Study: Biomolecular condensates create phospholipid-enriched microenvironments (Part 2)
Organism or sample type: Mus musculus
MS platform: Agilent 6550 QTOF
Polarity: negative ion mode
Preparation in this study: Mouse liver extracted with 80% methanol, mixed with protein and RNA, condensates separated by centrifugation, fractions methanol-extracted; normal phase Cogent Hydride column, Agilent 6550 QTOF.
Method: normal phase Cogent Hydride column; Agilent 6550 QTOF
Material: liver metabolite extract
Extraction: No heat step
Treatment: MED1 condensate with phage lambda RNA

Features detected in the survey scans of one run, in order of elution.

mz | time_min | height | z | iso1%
212.980 | 2.68 | 1.8e4 | - | -
272.000 | 2.68 | 1.8e4 | - | -
241.217 | 2.68 | 1.7e4 | - | -
463.188 | 2.70 | 2.9e4 | - | -
88.004 | 2.70 | 2.5e4 | - | -
234.996 | 2.71 | 3.0e4 | - | -
423.007 | 2.71 | 1.8e4 | - | -
96.962 | 2.73 | 1.7e4 | - | -
481.131 | 2.75 | 2.2e4 | - | -
197.031 | 2.75 | 2.2e4 | - | -
330.993 | 2.75 | 1.7e4 | - | -
140.984 | 2.75 | 1.5e4 | - | -
352.008 | 2.75 | 1.4e4 | - | -
165.040 | 2.76 | 3.1e4 | - | -
208.988 | 2.76 | 3.0e4 | - | -
167.021 | 2.76 | 3.0e4 | - | -
339.009 | 2.76 | 1.6e4 | - | -
113.025 | 2.78 | 2.1e4 | - | -
375.006 | 2.78 | 1.7e4 | - | -
371.000 | 2.80 | 1.6e4 | - | -
499.011 | 2.80 | 1.4e4 | - | -
71.014 | 2.81 | 3.1e4 | - | -
238.019 | 2.81 | 2.4e4 | - | -
419.009 | 2.81 | 1.5e4 | - | -
176.999 | 2.83 | 3.2e4 | - | -
437.014 | 2.83 | 2.1e4 | - | -
320.993 | 2.83 | 1.7e4 | - | -
272.957 | 2.83 | 1.7e4 | - | -
489.121 | 2.85 | 2.4e4 | - | -
358.038 | 2.85 | 2.1e4 | - | -
126.905 | 2.86 | 1.8e4 | - | -
307.004 | 2.86 | 1.4e4 | - | -
453.002 | 2.86 | 1.4e4 | - | -
675.034 | 2.86 | 1.3e4 | - | -
189.058 | 2.88 | 4.4e4 | - | -
517.011 | 2.88 | 1.4e4 | - | -
185.011 | 2.90 | 3.6e4 | - | -
356.991 | 2.90 | 2.0e4 | - | -
485.006 | 2.90 | 1.3e4 | - | -
401.008 | 2.90 | 1.3e4 | - | -
645.086 | 2.90 | 1.3e4 | - | -
302.996 | 2.91 | 2.7e4 | - | -
449.012 | 2.91 | 1.5e4 | - | -
125.001 | 2.93 | 2.0e4 | - | -
491.004 | 2.93 | 1.6e4 | - | -
357.098 | 2.96 | 2.4e4 | - | -
208.935 | 2.96 | 1.8e4 | - | -
387.026 | 3.01 | 3.0e4 | - | -
262.993 | 3.01 | 2.8e4 | - | -
136.892 | 3.01 | 1.7e4 | - | -
186.046 | 3.03 | 3.0e4 | - | -
317.009 | 3.03 | 1.8e4 | - | -
287.993 | 3.04 | 3.4e4 | - | -
331.017 | 3.04 | 2.1e4 | - | -
269.985 | 3.08 | 3.2e4 | - | -
115.944 | 3.08 | 2.6e4 | - | -
473.028 | 3.11 | 3.6e4 | - | -
196.905 | 3.11 | 2.6e4 | - | -
127.002 | 3.11 | 2.1e4 | - | -
468.994 | 3.13 | 2.9e4 | - | -
238.985 | 3.13 | 2.0e4 | - | -
320.992 | 3.13 | 1.7e4 | - | -
369.008 | 3.16 | 2.5e4 | - | -
149.046 | 3.18 | 3.9e4 | - | -
260.023 | 3.18 | 3.0e4 | - | -
335.001 | 3.18 | 2.1e4 | - | -
619.288 | 3.24 | 2.4e4 | - | -
199.038 | 3.26 | 2.3e4 | - | -
301.006 | 3.28 | 4.5e4 | - | -
223.026 | 3.31 | 3.1e4 | - | -
347.004 | 3.33 | 3.3e4 | - | -
143.083 | 3.42 | 2.1e4 | - | -
311.902 | 3.44 | 2.9e4 | - | -
193.036 | 3.46 | 2.6e4 | - | -
312.901 | 3.46 | 2.5e4 | - | -
80.965 | 3.48 | 2.8e4 | - | -
246.941 | 3.48 | 2.1e4 | - | -
158.106 | 3.51 | 2.9e4 | - | -
337.078 | 3.52 | 3.3e4 | - | -
283.264 | 3.54 | 2.9e4 | - | -
332.174 | 3.57 | 2.3e4 | - | -
343.082 | 3.59 | 4.2e4 | - | -
255.233 | 3.66 | 3.2e4 | - | -
151.013 | 3.66 | 3.1e4 | - | -
460.114 | 3.67 | 2.3e4 | - | -
190.036 | 3.69 | 4.2e4 | - | -
146.042 | 3.71 | 2.4e4 | - | -
220.988 | 3.72 | 2.7e4 | - | -
103.004 | 3.96 | 2.6e4 | - | -
235.572 | 4.00 | 3.3e4 | - | -
376.976 | 4.00 | 2.7e4 | - | -
401.075 | 4.04 | 4.1e4 | - | -
87.009 | 4.04 | 3.8e4 | - | -
262.972 | 4.04 | 3.3e4 | - | -
193.036 | 4.04 | 3.0e4 | - | -
239.078 | 4.05 | 4.4e4 | - | -
154.948 | 4.05 | 3.4e4 | - | -
85.029 | 4.05 | 2.8e4 | - | -
118.981 | 4.07 | 4.6e4 | - | -
239.023 | 4.07 | 4.1e4 | - | -
